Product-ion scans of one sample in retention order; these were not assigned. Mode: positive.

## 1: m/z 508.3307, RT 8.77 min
#peak_mz,Height
256.260,0.038
373.255,0.032
508.330,1.000

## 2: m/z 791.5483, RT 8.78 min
#peak_mz,Height
158.966,0.009
200.951,0.007
226.950,0.007
789.528,0.030
791.550,1.000

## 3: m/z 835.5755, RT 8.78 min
#peak_mz,Height
90.979,0.035
158.966,0.065
200.953,0.032
226.953,0.277
294.937,0.036
362.925,0.090
368.890,0.039
430.918,0.086
833.562,0.042
835.576,1.000

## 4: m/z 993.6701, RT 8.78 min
#peak_mz,Height
158.963,0.075
200.951,0.099
226.952,0.154
310.927,0.049
378.919,0.091
514.894,0.040
582.787,0.036
582.889,0.065
993.667,1.000

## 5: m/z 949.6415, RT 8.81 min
#peak_mz,Height
158.963,0.158
200.952,0.183
216.923,0.067
226.951,0.255
336.927,0.116
378.913,0.059
404.915,0.072
472.906,0.073
676.872,0.048
949.646,1.000

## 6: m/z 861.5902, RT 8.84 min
#peak_mz,Height
158.964,0.010
200.954,0.024
216.924,0.007
226.955,0.025
326.898,0.006
338.314,0.008
460.781,0.006
837.529,0.010
837.856,0.006
861.591,1.000

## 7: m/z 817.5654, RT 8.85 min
#peak_mz,Height
90.976,0.012
158.963,0.012
200.952,0.011
216.924,0.008
226.953,0.029
310.930,0.007
352.903,0.006
362.926,0.005
420.895,0.006
817.565,1.000

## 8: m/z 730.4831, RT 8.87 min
#peak_mz,Height
200.953,0.968
226.950,1.000
320.861,0.868
420.912,0.416
686.434,0.361

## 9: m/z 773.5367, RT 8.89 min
#peak_mz,Height
128.954,0.018
158.964,0.020
200.955,0.023
226.952,0.175
329.244,0.033
336.924,0.027
362.928,0.021
771.535,0.016
773.542,1.000

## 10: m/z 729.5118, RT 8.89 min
#peak_mz,Height
216.920,0.012
226.949,0.010
252.883,0.009
320.861,0.015
388.843,0.013
664.939,0.010
665.443,0.012
727.507,0.009
729.513,1.000

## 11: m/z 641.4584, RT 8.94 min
#peak_mz,Height
184.888,0.048
200.957,0.043
283.260,0.071
311.295,0.136
312.304,0.033
320.870,0.035
638.595,0.051
639.407,0.032
639.611,0.042
641.458,1.000

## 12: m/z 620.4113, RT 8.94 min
#peak_mz,Height
289.942,0.081
290.927,0.062
291.938,0.073
311.946,0.035
329.957,0.033
331.953,0.123
351.961,0.086
353.955,0.058
393.970,0.216
395.969,0.034
413.978,0.112
415.974,0.121
455.989,0.197
457.984,0.050
475.992,0.176
477.990,0.338
478.987,0.039
540.007,1.000
541.008,0.160
558.016,0.310
559.016,0.041
620.408,0.127

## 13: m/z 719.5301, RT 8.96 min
#peak_mz,Height
90.976,0.009
128.957,0.007
158.964,0.013
174.954,0.023
184.890,0.007
200.953,0.010
216.923,0.007
226.949,0.017
252.873,0.016
310.837,0.009
310.928,0.022
320.860,0.008
378.825,0.009
378.911,0.018
388.856,0.007
446.903,0.012
719.528,1.000

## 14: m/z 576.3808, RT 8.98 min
#peak_mz,Height
184.890,0.108
574.369,0.304
574.872,0.166
576.382,1.000

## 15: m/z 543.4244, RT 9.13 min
#peak_mz,Height
90.977,0.029
158.963,0.027
184.888,0.021
200.952,0.229
226.877,0.029
226.950,0.020
252.869,0.015
256.262,0.020
284.296,0.013
294.862,0.013
311.297,0.017
540.529,0.013
541.537,0.011
543.424,1.000

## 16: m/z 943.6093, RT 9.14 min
#peak_mz,Height
90.975,0.057
140.067,0.079
158.963,0.206
200.954,0.137
216.924,0.071
226.951,0.227
227.953,0.070
294.937,0.059
336.933,0.205
400.905,0.053
420.893,0.074
472.903,0.072
777.571,0.057
794.481,0.075
877.557,0.059
943.606,1.000

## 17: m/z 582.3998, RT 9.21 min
#peak_mz,Height
158.964,0.049
184.887,0.110
185.887,0.052
200.951,0.081
244.846,0.067
252.875,0.071
320.865,0.090
336.065,0.044
579.362,0.054
582.401,1.000

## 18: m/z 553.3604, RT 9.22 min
#peak_mz,Height
90.977,0.106
158.961,0.053
184.889,0.067
216.923,0.088
226.951,0.132
284.822,0.053
550.629,1.000
551.629,0.399
553.364,0.192

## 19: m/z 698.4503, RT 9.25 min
#peak_mz,Height
90.976,0.056
158.964,0.106
200.952,0.130
216.921,0.044
226.952,0.365
268.936,0.037
362.925,0.041
414.777,0.028
698.449,1.000

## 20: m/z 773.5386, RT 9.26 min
#peak_mz,Height
90.978,0.025
158.963,0.044
200.952,0.059
216.926,0.010
226.875,0.009
226.952,0.118
227.952,0.016
294.864,0.014
294.941,0.011
310.933,0.012
336.927,0.011
362.854,0.011
362.925,0.029
368.885,0.015
430.838,0.011
430.910,0.016
438.868,0.008
504.780,0.008
773.539,1.000

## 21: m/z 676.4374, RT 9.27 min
#peak_mz,Height
158.966,0.029
200.952,0.447
216.921,0.027
226.951,0.046
227.200,0.022
336.927,0.114
404.914,0.027
656.081,0.022
674.765,0.028
676.436,1.000

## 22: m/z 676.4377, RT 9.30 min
#peak_mz,Height
64.979,0.041
158.964,0.071
200.953,1.000
201.957,0.060
216.924,0.047
226.949,0.094
336.925,0.260
404.915,0.092
674.762,0.044
676.435,0.151

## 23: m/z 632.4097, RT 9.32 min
#peak_mz,Height
64.979,0.008
158.964,0.042
200.954,0.013
216.919,0.009
226.877,0.017
226.952,0.085
227.199,0.018
228.204,0.011
294.866,0.046
362.851,0.016
362.923,0.009
612.057,0.015
630.726,0.012
632.411,1.000

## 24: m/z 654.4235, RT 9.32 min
#peak_mz,Height
90.979,0.050
158.964,0.098
174.951,0.130
184.892,0.046
200.950,0.142
216.922,0.099
226.951,0.141
227.201,0.052
244.844,0.042
252.880,0.047
312.834,0.045
343.805,0.042
654.424,1.000

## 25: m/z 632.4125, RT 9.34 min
#peak_mz,Height
90.977,0.026
95.086,0.014
158.965,0.084
200.953,0.039
226.883,0.032
226.950,0.188
227.200,0.039
294.867,0.051
362.844,0.020
362.920,0.017
430.835,0.023
612.409,0.013
632.410,1.000

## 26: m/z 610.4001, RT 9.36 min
#peak_mz,Height
158.963,0.006
200.952,0.118
226.949,0.007
227.200,0.015
336.929,0.014
610.398,1.000

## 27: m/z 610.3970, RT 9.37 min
#peak_mz,Height
64.979,0.015
90.978,0.008
158.964,0.006
200.952,0.240
201.959,0.007
216.923,0.007
226.951,0.014
227.201,0.031
228.202,0.005
283.263,0.006
311.294,0.006
336.929,0.031
610.397,1.000

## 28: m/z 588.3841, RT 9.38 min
#peak_mz,Height
200.952,0.005
227.198,0.012
588.384,1.000

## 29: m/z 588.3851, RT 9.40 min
#peak_mz,Height
184.888,0.006
200.950,0.011
227.204,0.012
588.384,1.000

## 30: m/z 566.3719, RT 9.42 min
#peak_mz,Height
90.976,0.006
158.964,0.028
226.951,0.025
227.200,0.012
566.371,1.000

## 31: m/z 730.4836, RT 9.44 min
#peak_mz,Height
158.965,0.106
184.887,0.037
200.950,0.225
226.952,0.145
252.881,0.087
253.875,0.033
320.867,0.214
388.850,0.045
456.837,0.075
581.301,0.032
581.361,0.235
581.863,0.113
582.360,0.075
728.472,0.045
730.483,1.000

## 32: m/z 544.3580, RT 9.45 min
#peak_mz,Height
184.889,0.006
200.953,0.018
216.923,0.007
226.874,0.006
252.877,0.005
544.358,1.000

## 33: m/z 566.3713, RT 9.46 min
#peak_mz,Height
90.977,0.145
158.964,0.624
184.889,0.093
200.951,0.068
218.918,0.040
226.877,0.052
226.951,1.000
281.288,0.042
282.281,0.037
294.861,0.048
346.784,0.034
563.381,0.036
566.372,0.923

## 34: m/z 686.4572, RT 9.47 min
#peak_mz,Height
158.964,0.059
200.953,0.066
216.923,0.098
218.918,0.110
226.955,0.108
354.895,0.034
462.886,0.031
537.334,0.283
537.831,0.128
538.330,0.031
538.837,0.051
686.456,1.000

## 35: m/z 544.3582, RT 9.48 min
#peak_mz,Height
140.064,0.022
158.964,0.021
184.888,0.073
200.952,0.102
202.955,0.021
216.924,0.078
226.875,0.079
226.952,0.042
252.874,0.066
284.264,0.018
285.302,0.019
294.864,0.032
362.846,0.022
541.540,0.026
542.327,0.024
544.356,1.000

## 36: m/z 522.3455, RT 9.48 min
#peak_mz,Height
184.889,0.047
226.952,0.011
252.875,0.048
519.262,0.012
522.344,1.000

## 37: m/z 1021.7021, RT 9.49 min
#peak_mz,Height
226.951,0.012
1021.700,1.000

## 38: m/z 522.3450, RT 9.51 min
#peak_mz,Height
184.889,0.247
200.950,0.055
216.922,0.042
226.949,0.060
250.880,0.044
252.876,0.267
522.345,1.000

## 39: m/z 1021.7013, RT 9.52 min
#peak_mz,Height
140.069,0.014
158.965,0.030
200.952,0.034
216.924,0.017
226.952,0.067
294.934,0.008
336.927,0.010
352.899,0.010
378.921,0.011
430.908,0.013
472.904,0.008
514.891,0.009
556.880,0.009
614.834,0.010
750.778,0.009
1021.701,1.000

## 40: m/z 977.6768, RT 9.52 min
#peak_mz,Height
226.952,0.007
977.675,1.000

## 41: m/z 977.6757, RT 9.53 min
#peak_mz,Height
226.951,0.011
227.202,0.005
977.674,1.000

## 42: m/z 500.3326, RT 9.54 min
#peak_mz,Height
90.977,0.469
158.964,1.000
184.889,0.382
226.874,0.049
226.951,0.442
252.876,0.273
500.335,0.325

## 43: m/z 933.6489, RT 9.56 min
#peak_mz,Height
933.649,1.000

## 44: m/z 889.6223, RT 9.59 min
#peak_mz,Height
889.623,1.000

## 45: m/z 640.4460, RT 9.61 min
#peak_mz,Height
158.962,0.100
184.891,0.061
200.953,0.555
216.925,0.055
226.950,0.168
242.941,0.062
252.876,0.051
283.262,0.214
284.266,0.060
310.837,0.072
311.294,0.106
346.791,0.064
638.606,0.100
640.445,1.000

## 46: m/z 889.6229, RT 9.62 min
#peak_mz,Height
226.951,0.006
889.623,1.000

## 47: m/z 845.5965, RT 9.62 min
#peak_mz,Height
845.597,1.000

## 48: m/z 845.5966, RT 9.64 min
#peak_mz,Height
845.596,1.000

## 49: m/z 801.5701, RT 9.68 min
#peak_mz,Height
801.570,1.000

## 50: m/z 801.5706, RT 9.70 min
#peak_mz,Height
226.952,0.007
801.570,1.000

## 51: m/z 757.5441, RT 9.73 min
#peak_mz,Height
757.544,1.000

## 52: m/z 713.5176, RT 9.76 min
#peak_mz,Height
200.950,0.006
713.518,1.000

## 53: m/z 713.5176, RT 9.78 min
#peak_mz,Height
713.517,1.000

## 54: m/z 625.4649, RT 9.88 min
#peak_mz,Height
158.963,0.014
216.922,0.019
226.950,0.025
393.970,0.014
413.977,0.012
455.990,0.017
475.996,0.016
477.988,0.016
540.007,0.063
541.011,0.013
558.017,0.019
622.029,0.454
623.031,0.125
625.466,1.000

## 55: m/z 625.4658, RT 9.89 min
#peak_mz,Height
158.964,0.028
216.924,0.022
226.950,0.048
393.973,0.030
413.978,0.017
475.996,0.022
477.989,0.040
540.007,0.107
541.010,0.021
558.018,0.036
622.029,0.741
623.031,0.191
625.465,1.000

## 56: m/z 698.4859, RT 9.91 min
#peak_mz,Height
90.978,0.097
158.965,0.285
190.919,0.041
200.954,0.148
216.922,0.047
218.920,0.095
226.952,1.000
294.859,0.041
294.937,0.057
336.931,0.031
362.927,0.097
430.837,0.043
430.917,0.062
698.489,0.802

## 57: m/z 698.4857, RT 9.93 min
#peak_mz,Height
90.976,0.058
158.963,0.229
200.953,0.139
216.927,0.044
218.921,0.061
226.951,1.000
294.864,0.031
294.940,0.057
310.834,0.026
326.894,0.027
362.852,0.039
362.932,0.071
378.910,0.034
430.906,0.027
696.131,0.029
698.487,0.876

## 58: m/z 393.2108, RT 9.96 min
#peak_mz,Height
90.977,0.075
149.021,0.035
158.964,0.102
184.886,0.056
226.958,0.055
391.200,0.035
393.209,1.000

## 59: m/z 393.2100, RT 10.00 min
#peak_mz,Height
90.978,0.117
158.964,0.111
184.888,0.048
393.210,1.000

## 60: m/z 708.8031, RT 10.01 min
#peak_mz,Height
64.978,0.055
158.965,0.174
174.953,0.149
200.952,1.000
216.921,0.057
226.951,0.385
232.910,0.163
310.834,0.070
310.930,0.124
336.929,0.285
368.885,0.116
381.304,0.051
707.171,0.178

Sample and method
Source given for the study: Marine Sediment
Acquired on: impact
Method: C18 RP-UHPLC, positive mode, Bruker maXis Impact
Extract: 50% methanol
Material: marine reef sediment
Title: SEED Sediment Samples Dec 2018
